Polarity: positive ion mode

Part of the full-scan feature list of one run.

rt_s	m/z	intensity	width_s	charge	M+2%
855	141.956	1.9e1	5	-	-
855	478.435	8.1e0	3	-	-
855	660.635	7.1e0	5	-	-
855	247.881	6.1e0	4	-	-
855	526.551	5.1e0	4	-	-
855	101.013	1.7e1	11	-	-
855	256.918	1.2e1	4	-	-
855	466.434	1.1e1	4	-	-
855	183.969	7.3e0	6	-	-
856	313.907	6.1e0	4	-	-
857	575.422	9.1e0	4	-	-
857	141.985	3.9e1	5	-	-
857	594.623	1.1e1	7	-	-
857	128.950	5.5e0	3	-	-
858	588.549	8.9e0	4	-	-
858	186.984	3.1e1	16	-	-
858	101.070	1.8e1	5	-	-
858	580.603	1.7e1	5	-	-
858	224.994	1.1e1	7	-	-
858	137.970	9.1e0	7	-	-
858	634.623	9.1e0	5	-	-
858	646.643	8.1e0	6	-	-
858	102.126	7.5e0	3	-	-
858	185.991	6.1e0	3	-	-
858	658.656	5.1e0	5	-	-
859	149.025	8.1e0	4	-	-
859	456.477	5.1e0	5	-	-
859	650.661	6.1e0	4	-	-
861	570.458	1.2e1	6	-	-
861	147.958	6.1e0	5	-	-
861	490.437	5.1e0	3	-	-
861	101.508	1.9e1	4	-	-
861	313.915	1.0e1	6	-	-
861	660.646	7.1e0	5	-	-
861	445.836	5.1e0	4	-	-
862	566.565	1.3e1	4	-	-
862	443.343	1.2e1	5	-	-
862	530.493	7.1e0	5	-	-
862	536.529	6.1e0	4	-	-
863	245.887	2.7e1	11	-	-
863	604.603	8.1e0	6	-	-
863	644.621	8.1e0	8	-	-
864	142.989	2.0e1	4	-	-
864	594.592	1.8e1	4	-	-
864	508.500	1.0e1	7	-	-
864	498.489	9.1e0	4	-	-
864	618.604	1.2e1	7	-	-
864	114.019	1.1e1	6	-	-
864	522.489	8.1e0	3	-	-
864	652.679	6.1e0	7	-	-
865	182.965	3.8e1	6	-	-
865	338.343	1.3e1	3	-	-
865	526.548	6.1e0	4	-	-
865	480.459	1.4e1	4	-	-
866	115.966	2.7e1	19	-	-
866	538.524	1.0e1	4	-	-
866	560.522	7.1e0	4	-	-
866	223.991	2.4e1	4	-	-
866	125.965	1.0e1	6	-	-
867	605.589	5.1e0	4	-	-
867	145.960	2.5e1	3	-	-
867	540.545	7.1e0	3	-	-
868	284.914	2.1e1	3	-	-
868	505.275	6.3e0	4	-	-
868	128.962	6.1e0	6	-	-
868	282.910	5.1e0	4	-	-
869	154.971	1.2e1	3	-	-
869	140.997	4.7e1	11	-	-
869	506.483	1.3e1	6	-	-
869	521.506	6.1e0	5	-	-
869	526.430	5.3e0	4	-	-
870	141.959	2.6e1	6	-	-
870	142.993	1.9e1	6	-	-
870	604.583	1.4e1	4	-	-
870	101.073	2.7e1	11	-	-
871	112.521	4.0e1	5	-	-
871	100.015	2.3e1	9	-	-
871	286.911	1.6e1	4	-	-
871	367.197	9.1e0	5	-	-
871	137.969	7.1e0	7	-	-
871	117.964	1.4e1	4	-	-
871	270.094	1.1e1	5	-	-
871	550.525	1.1e1	4	-	-
871	551.541	7.9e0	3	-	-
871	660.629	5.1e0	4	-	-
872	540.541	1.2e1	5	-	-
872	114.015	9.6e0	5	-	-
872	618.589	9.1e0	9	-	-
872	481.455	8.1e0	3	-	-
872	715.220	8.1e0	3	-	-
872	156.996	8.1e0	4	-	-
872	247.880	6.1e0	4	-	-
872	554.574	1.5e1	3	-	-
872	579.586	9.1e0	4	-	-
872	146.981	9.1e0	3	-	-
873	115.967	2.6e1	12	-	-
873	606.596	1.7e1	6	-	-
873	110.021	1.5e1	8	-	-
873	520.481	1.5e1	6	-	-
873	112.090	9.1e0	4	-	-
873	271.097	6.1e0	6	-	-
874	113.968	1.4e1	3	-	-
875	568.589	1.6e1	4	-	-
875	620.622	1.4e1	7	-	-
875	518.473	1.0e1	5	-	-
875	537.202	8.1e0	8	-	-
875	674.650	5.1e0	6	-	-
875	117.963	1.4e1	6	-	-
875	247.894	7.1e0	4	-	-
876	590.569	1.2e1	3	-	-
876	496.493	1.2e1	6	-	-
876	576.558	1.2e1	5	-	-
876	619.599	1.1e1	5	-	-
876	596.612	1.0e1	5	-	-
876	114.074	1.0e1	3	-	-
876	610.611	1.0e1	3	-	-
877	110.022	1.7e1	2	-	-
877	470.493	8.1e0	6	-	-
877	160.984	5.5e0	3	-	-
877	223.995	3.0e1	7	-	-
877	101.970	8.1e0	5	-	-
877	187.993	5.1e0	3	-	-
878	592.590	2.1e1	10	-	-
878	270.101	2.0e1	6	-	-
878	520.491	1.4e1	5	-	-
878	565.551	9.7e0	8	-	-
878	715.210	7.1e0	4	-	-
878	140.996	4.0e1	10	-	-
878	537.528	6.1e0	5	-	-
879	112.519	3.1e1	15	-	-
879	448.258	2.1e1	7	-	-
879	149.028	1.1e1	3	-	-
879	526.450	1.0e1	6	-	-
879	114.016	1.0e1	6	-	-
879	639.181	1.0e1	4	-	-
879	490.436	5.3e0	4	-	-
880	654.341	3.0e1	3	1	-
880	659.289	1.7e1	6	-	-
880	142.991	1.6e1	5	-	-
880	502.434	9.1e0	4	-	-
880	186.984	2.9e1	9	-	-
880	552.563	1.6e1	5	-	-
880	524.521	1.4e1	5	-	-
880	648.649	1.4e1	4	-	-
880	100.958	9.1e0	5	-	-
880	571.506	5.7e0	3	-	-
881	606.591	1.9e1	5	-	-
881	138.981	1.7e1	4	-	-
881	622.630	1.5e1	3	-	-
881	632.617	1.4e1	8	-	-
881	556.502	1.3e1	5	-	-
881	658.633	9.3e0	3	-	-
881	677.665	6.1e0	5	-	-
881	468.456	2.0e1	11	-	-
881	313.915	9.1e0	9	-	-
881	270.615	9.1e0	4	-	-
881	178.992	6.1e0	7	-	-
881	207.018	5.1e0	4	-	-
882	492.459	1.7e1	4	-	-
882	553.550	8.2e0	5	-	-
882	540.205	8.1e0	5	-	-
882	156.989	7.1e0	4	-	-
882	633.609	6.1e0	4	-	-
883	117.962	1.4e1	5	-	-
883	567.577	1.2e1	5	-	-
883	144.990	9.7e0	4	-	-
883	114.012	8.1e0	4	-	-
884	522.500	2.0e1	3	-	-
884	576.548	1.6e1	4	-	-
884	551.551	1.4e1	3	-	-
884	282.922	9.1e0	3	-	-
884	547.505	8.1e0	3	-	-
884	639.137	1.1e1	5	-	-
884	623.655	8.1e0	6	-	-
884	637.653	5.1e0	5	-	-
885	506.258	1.0e1	4	-	-
885	512.511	8.1e0	6	-	-
885	311.265	2.0e1	4	-	-
886	137.970	1.2e1	7	-	-
886	525.540	8.1e0	4	-	-
886	610.649	1.3e1	3	-	-
886	101.966	9.3e0	8	-	-
886	490.452	8.1e0	6	-	-
886	453.784	8.1e0	4	-	-
886	540.200	7.1e0	4	-	-
886	613.213	6.1e0	5	-	-
886	100.968	5.1e0	4	-	-
887	546.493	1.1e1	4	-	-
887	572.538	8.1e0	4	-	-
887	714.696	5.1e0	4	-	-
887	144.986	2.3e1	5	-	-
887	564.556	2.2e1	8	-	-
887	101.509	1.6e1	4	-	-
887	592.595	1.6e1	5	-	-
887	286.920	1.3e1	4	-	-
887	563.548	1.1e1	6	-	-
887	544.478	1.0e1	4	-	-
887	391.823	9.1e0	4	-	-
887	607.612	8.1e0	5	-	-
888	141.960	2.7e1	3	-	-
888	536.521	1.9e1	3	-	-
888	552.549	1.5e1	6	-	-
888	518.478	1.4e1	5	-	-
888	527.538	1.1e1	6	-	-
888	504.441	1.0e1	6	-	-
888	650.680	1.7e1	6	-	-
888	244.890	1.6e1	5	-	-
888	100.961	9.7e0	4	-	-
888	651.632	6.1e0	3	-	-
889	594.595	2.6e1	3	-	-
889	538.538	1.8e1	5	-	-
889	142.991	2.4e1	3	-	-
889	485.286	1.5e1	5	-	-
889	215.894	8.1e0	4	-	-
890	520.488	2.1e1	4	-	-
890	580.581	2.1e1	4	-	-
890	646.621	1.8e1	4	-	-
890	110.019	1.6e1	6	-	-
890	498.492	1.5e1	5	-	-
890	185.989	9.3e0	4	-	-
890	556.574	7.8e0	5	-	-
890	500.535	7.1e0	5	-	-
890	271.101	1.7e1	5	-	-
890	577.566	9.1e0	7	-	-
890	533.488	9.1e0	4	-	-
891	505.256	3.0e1	5	-	-
891	311.260	2.8e1	5	-	-
891	144.981	2.6e1	7	-	-
891	115.966	2.3e1	4	-	-
891	532.505	1.3e1	5	-	-
891	186.986	3.3e1	5	-	-
891	141.956	2.3e1	3	-	-
891	582.588	1.5e1	4	-	-
892	101.512	1.3e1	3	-	-
892	685.134	9.1e0	6	-	-
892	301.152	5.1e0	2	-	-
892	468.450	2.0e1	4	-	-
892	568.579	1.9e1	2	-	-
892	102.131	1.1e1	3	-	-
893	539.206	3.6e1	14	-	-
893	592.586	2.1e1	5	-	-
893	314.275	1.5e1	4	-	-
893	548.517	2.6e1	10	-	-
893	311.266	1.7e1	5	-	-
893	520.506	1.6e1	2	-	-
893	553.557	1.3e1	8	-	-
893	158.961	1.2e1	3	-	-
894	604.581	2.1e1	5	-	-
894	686.523	6.1e0	6	-	-
894	560.521	1.9e1	4	-	-
894	644.615	1.3e1	5	-	-
894	650.653	1.3e1	6	-	-
895	507.268	2.8e1	4	-	-
895	523.504	1.3e1	3	-	-
895	484.492	1.2e1	4	-	-
895	102.506	1.1e1	3	-	-
896	541.212	3.2e1	7	-	-
896	138.979	2.1e1	4	-	-
896	526.529	1.8e1	5	-	-
896	256.923	1.7e1	4	-	-
896	524.530	1.6e1	6	-	-
896	636.653	2.1e1	2	-	-
896	508.493	1.9e1	5	-	-
896	506.473	1.8e1	10	-	-
897	186.983	4.2e1	5	-	-
897	505.265	3.1e1	4	-	-
897	101.966	1.4e1	3	-	-
897	144.985	2.7e1	8	-	-
897	485.290	1.8e1	4	-	-
897	291.620	7.1e0	7	-	-
898	520.490	2.4e1	7	-	-
898	141.957	2.1e1	4	-	-
898	512.525	1.8e1	6	-	-
898	664.679	1.2e1	7	-	-
898	245.888	3.9e1	2	-	-
898	138.983	3.0e1	3	-	-
898	592.592	2.7e1	3	-	-
898	241.894	2.6e1	4	-	-
898	566.564	2.4e1	4	-	-
898	504.468	1.4e1	8	-	-
899	284.920	3.5e1	2	-	-
899	578.565	3.0e1	10	1	-
899	540.556	2.3e1	6	-	-
899	563.541	1.9e1	4	-	-
899	650.666	1.8e1	4	-	-
899	543.196	1.3e1	10	-	-
899	507.491	9.1e0	4	-	-
899	113.967	2.1e1	11	-	-
899	530.468	1.5e1	2	-	-
899	561.540	1.5e1	3	-	-
899	670.641	1.4e1	3	-	-
900	524.519	2.7e1	6	-	-
900	576.556	2.5e1	7	-	-
900	597.608	1.3e1	6	-	-
900	632.614	2.6e1	6	-	-
900	338.345	2.4e1	10	-	-
900	662.641	1.8e1	4	-	-
901	560.516	2.3e1	6	-	-
901	654.597	9.6e0	4	-	-
901	582.602	1.9e1	4	-	-
901	304.978	9.1e0	5	-	-
902	186.987	3.9e1	3	-	-
902	241.886	2.7e1	4	-	-
902	647.622	1.6e1	4	-	-
902	497.504	1.2e1	3	-	-
902	580.210	1.2e1	5	-	-
902	483.462	9.1e0	4	-	-
902	138.983	3.6e1	10	-	-
902	270.100	2.1e1	8	-	-
902	480.473	1.7e1	5	-	-
902	112.140	1.1e1	5	-	-
902	171.158	7.1e0	7	-	-
903	448.262	2.5e1	3	-	-
903	512.526	1.8e1	3	-	-
903	638.648	1.3e1	3	-	-
903	686.662	1.0e1	4	-	-
903	602.582	1.5e1	3	-	-
904	284.916	4.6e1	8	-	-
904	524.511	2.9e1	5	-	-
904	453.793	2.0e1	4	-	-
904	590.566	1.9e1	3	-	-
904	492.457	1.8e1	4	-	-
904	313.905	1.5e1	4	-	-
904	112.325	6.4e0	6	-	-
904	510.499	2.9e1	3	-	-
904	646.614	1.9e1	3	-	-
904	485.305	1.7e1	3	-	-
904	157.000	1.5e1	5	-	-
904	247.882	1.0e1	4	-	-
905	494.480	2.3e1	11	-	-
905	538.545	2.2e1	5	-	-
905	102.129	1.7e1	15	-	-
905	109.520	1.3e1	8	-	-
905	215.892	1.2e1	9	-	-
905	142.996	3.4e1	5	-	-
905	110.019	3.0e1	4	-	-
905	554.571	3.0e1	8	-	-
905	560.538	2.7e1	4	-	-
905	285.916	1.6e1	4	-	-
906	548.530	2.6e1	10	-	-
906	311.261	2.4e1	11	-	-
906	561.523	1.6e1	8	-	-
906	672.640	1.5e1	6	-	-
906	102.509	1.3e1	9	-	-
906	608.617	3.3e1	11	-	-
906	580.589	2.7e1	8	-	-
906	648.645	2.1e1	6	-	-
906	540.549	2.1e1	5	-	-
906	146.978	2.0e1	5	-	-
906	448.256	1.9e1	5	-	-
907	564.550	3.5e1	3	-	-
907	576.553	3.0e1	8	-	-
907	622.637	2.9e1	5	-	-
907	621.634	1.5e1	9	-	-
907	113.522	1.5e1	8	-	-
907	631.597	8.1e0	5	-	-
907	245.888	4.7e1	5	-	-
907	534.507	3.1e1	10	-	-
907	526.540	2.9e1	4	-	-
907	256.918	2.9e1	9	-	-
907	453.785	2.5e1	3	-	-
907	466.263	1.8e1	6	-	-
907	593.588	1.7e1	12	-	-
907	523.507	1.6e1	4	-	-
907	302.978	1.4e1	9	-	-
907	136.027	1.2e1	10	-	-
908	552.555	3.6e1	11	-	-
908	566.573	3.4e1	9	-	-
908	538.536	3.4e1	3	-	-
908	553.567	1.9e1	5	-	-
908	137.971	1.8e1	7	-	-
908	589.544	1.6e1	6	-	-
908	103.956	1.6e1	5	-	-
908	456.470	1.4e1	9	-	-
908	520.485	3.6e1	7	-	-
908	482.467	2.0e1	6	-	-
908	521.498	1.9e1	7	-	-
908	484.494	1.7e1	6	-	-
909	508.494	3.3e1	13	-	-
909	534.516	3.0e1	4	-	-
909	110.021	3.0e1	17	-	-
909	313.914	2.1e1	5	-	-
909	659.621	1.4e1	4	-	-
909	927.238	1.4e1	5	-	-
909	223.991	4.2e1	4	-	-
909	662.669	2.4e1	5	1	75
909	356.828	7.1e0	4	-	-
910	496.491	4.2e1	9	-	-
910	552.547	2.8e1	4	-	-
910	546.500	2.7e1	4	-	-
910	568.587	2.4e1	5	-	-
910	101.967	1.9e1	13	-	-
910	602.574	1.8e1	4	-	-
910	598.526	1.5e1	4	-	-
910	185.997	1.1e1	2	-	-
910	578.574	3.2e1	4	-	-
910	117.963	2.5e1	11	-	-
910	512.521	2.4e1	7	-	-
910	241.894	2.4e1	11	-	-
910	448.273	1.6e1	3	-	-
